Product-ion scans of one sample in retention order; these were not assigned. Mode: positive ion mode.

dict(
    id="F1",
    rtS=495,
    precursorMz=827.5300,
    mz_array=[89.0630, 109.1044, 118.0947, 259.1103, 306.6947, 324.2591, 389.0482, 457.2384, 472.1732, 495.2942, 521.6019, 554.3842, 609.1620, 654.7136, 681.6884, 725.8245, 781.4377, 801.9515, 804.9370, 810.9288, 819.4459, 827.5348],
    intensity_array=[1, 1, 2, 1, 1, 1, 1, 1, 2, 2, 1, 1, 1, 1, 2, 2, 1, 1, 3, 1, 1, 100]
)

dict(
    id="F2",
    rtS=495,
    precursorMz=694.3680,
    mz_array=[89.0596, 195.1422, 223.1171, 227.0877, 229.1466, 252.2032, 285.1219, 331.1687, 340.2535, 341.1382, 350.1289, 390.1743, 420.2295, 476.2248, 481.2556, 512.3729, 533.5685, 580.0846, 616.9852, 635.3463, 664.8229, 677.3485],
    intensity_array=[36, 38, 44, 59, 36, 48, 77, 36, 100, 36, 56, 56, 53, 41, 45, 45, 88, 39, 67, 38, 86, 68]
)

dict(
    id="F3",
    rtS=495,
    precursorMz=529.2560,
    mz_array=[98.0967, 162.1325, 177.1226, 201.1013, 227.0633, 228.1052, 284.0279, 285.1463, 327.0933, 335.0981, 369.1369, 384.0814, 391.2425, 392.1819, 405.4246, 428.2499, 435.2438, 467.3138, 489.3190, 501.7438, 521.7182, 527.4068],
    intensity_array=[47, 53, 67, 49, 47, 69, 47, 84, 61, 80, 47, 76, 100, 49, 82, 74, 49, 86, 49, 69, 49, 57]
)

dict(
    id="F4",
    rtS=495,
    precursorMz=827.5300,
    mz_array=[392.8083, 413.1384, 447.3157, 451.2377, 482.2054, 527.4407, 639.3450, 677.7905, 686.0847, 688.0416, 706.8035, 730.1647, 741.0899, 752.6883, 754.9399, 773.0694, 783.3955, 787.6684, 791.9755, 818.2595, 820.9473, 827.5357],
    intensity_array=[1, 3, 1, 2, 2, 1, 3, 1, 1, 1, 5, 1, 1, 1, 2, 1, 1, 1, 2, 1, 1, 100]
)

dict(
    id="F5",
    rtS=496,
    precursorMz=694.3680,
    mz_array=[121.0656, 151.0437, 197.0895, 225.0771, 294.1071, 316.2331, 357.1845, 399.1513, 421.2340, 437.2054, 467.1910, 472.2389, 492.2569, 508.7549, 528.0131, 537.2812, 576.9637, 613.4138, 676.3652, 677.0370, 685.3231, 694.3652],
    intensity_array=[15, 23, 17, 16, 27, 17, 17, 16, 16, 21, 23, 18, 17, 16, 18, 24, 18, 26, 16, 17, 18, 100]
)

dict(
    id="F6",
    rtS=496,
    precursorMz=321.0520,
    mz_array=[81.0719, 95.0519, 105.0334, 105.0398, 117.0675, 129.0525, 131.0884, 149.0609, 149.0956, 161.0549, 194.1015, 199.0939, 201.1282, 221.0890, 231.1192, 238.1378, 239.0961, 247.1759, 263.2014, 265.2682, 281.2082, 304.1814],
    intensity_array=[9, 9, 23, 9, 8, 22, 10, 100, 11, 9, 10, 51, 13, 7, 7, 8, 10, 14, 7, 9, 8, 11]
)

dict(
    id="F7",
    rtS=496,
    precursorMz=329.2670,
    mz_array=[93.0686, 107.0813, 119.0942, 149.0614, 149.1106, 151.1278, 163.1173, 164.1155, 165.1343, 165.1441, 166.1472, 185.1360, 191.0764, 191.1103, 223.1355, 243.1673, 247.2197, 248.2240, 289.1569, 289.1715, 311.2529, 312.2756],
    intensity_array=[6, 4, 4, 6, 9, 7, 19, 5, 46, 57, 22, 4, 6, 18, 4, 4, 100, 15, 15, 5, 6, 7]
)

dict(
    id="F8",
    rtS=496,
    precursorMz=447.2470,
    mz_array=[74.0597, 107.0888, 133.0944, 140.0721, 149.0674, 158.0748, 158.0863, 226.1462, 249.1491, 310.2177, 310.2612, 313.6910, 342.1873, 359.2711, 388.1831, 391.1872, 406.2202, 429.2774, 429.3258, 430.2863, 430.3042, 430.3268],
    intensity_array=[18, 28, 33, 45, 18, 27, 100, 32, 75, 32, 17, 25, 23, 25, 27, 18, 18, 29, 37, 26, 18, 76]
)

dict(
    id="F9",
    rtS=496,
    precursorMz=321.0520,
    mz_array=[91.0529, 105.0298, 107.0814, 113.0867, 127.1295, 128.0777, 129.0600, 132.0734, 147.1213, 149.0566, 149.0640, 150.0650, 180.0947, 180.8915, 225.1569, 239.1004, 255.1076, 264.1812, 277.1089, 281.1617, 287.1966, 304.1637],
    intensity_array=[25, 56, 27, 26, 27, 78, 35, 37, 26, 54, 100, 72, 27, 35, 28, 37, 29, 26, 27, 26, 25, 63]
)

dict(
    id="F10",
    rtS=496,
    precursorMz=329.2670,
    mz_array=[134.0817, 135.1224, 142.0825, 142.0929, 163.1107, 163.1213, 164.1179, 165.1384, 165.1469, 166.1416, 166.1510, 191.1016, 191.1125, 192.1087, 219.1105, 242.1677, 247.2163, 248.2143, 289.1678, 303.3301, 312.2697, 325.9859],
    intensity_array=[10, 16, 9, 11, 50, 15, 13, 100, 73, 15, 10, 14, 19, 9, 10, 11, 72, 11, 11, 9, 20, 8]
)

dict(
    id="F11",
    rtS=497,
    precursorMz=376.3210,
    mz_array=[91.0539, 91.0624, 139.1145, 143.0947, 168.0140, 180.9025, 209.0792, 223.0972, 268.3007, 284.2914, 284.3117, 295.1436, 295.1593, 317.1899, 319.1874, 328.2267, 331.2698, 335.1722, 335.2253, 337.1026, 337.1230, 341.1992],
    intensity_array=[22, 12, 10, 13, 12, 15, 10, 11, 14, 71, 26, 11, 20, 12, 100, 11, 11, 12, 17, 24, 13, 12]
)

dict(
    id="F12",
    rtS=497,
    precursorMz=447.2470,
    mz_array=[83.0896, 95.0843, 109.1069, 140.0770, 141.9179, 158.0834, 181.0944, 189.1179, 219.1019, 223.1577, 279.1600, 293.0493, 321.1239, 321.1476, 323.1592, 329.2367, 346.1888, 366.3051, 389.1974, 394.2981, 412.3133, 430.3152],
    intensity_array=[53, 35, 85, 86, 57, 46, 70, 39, 42, 43, 36, 38, 42, 41, 54, 51, 62, 36, 49, 100, 75, 81]
)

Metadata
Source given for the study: cover crops
Preparation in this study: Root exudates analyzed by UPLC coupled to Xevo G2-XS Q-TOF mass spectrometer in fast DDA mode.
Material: root exudate
Dataset: CoverCrop RootExudates LCMS/MS DDA
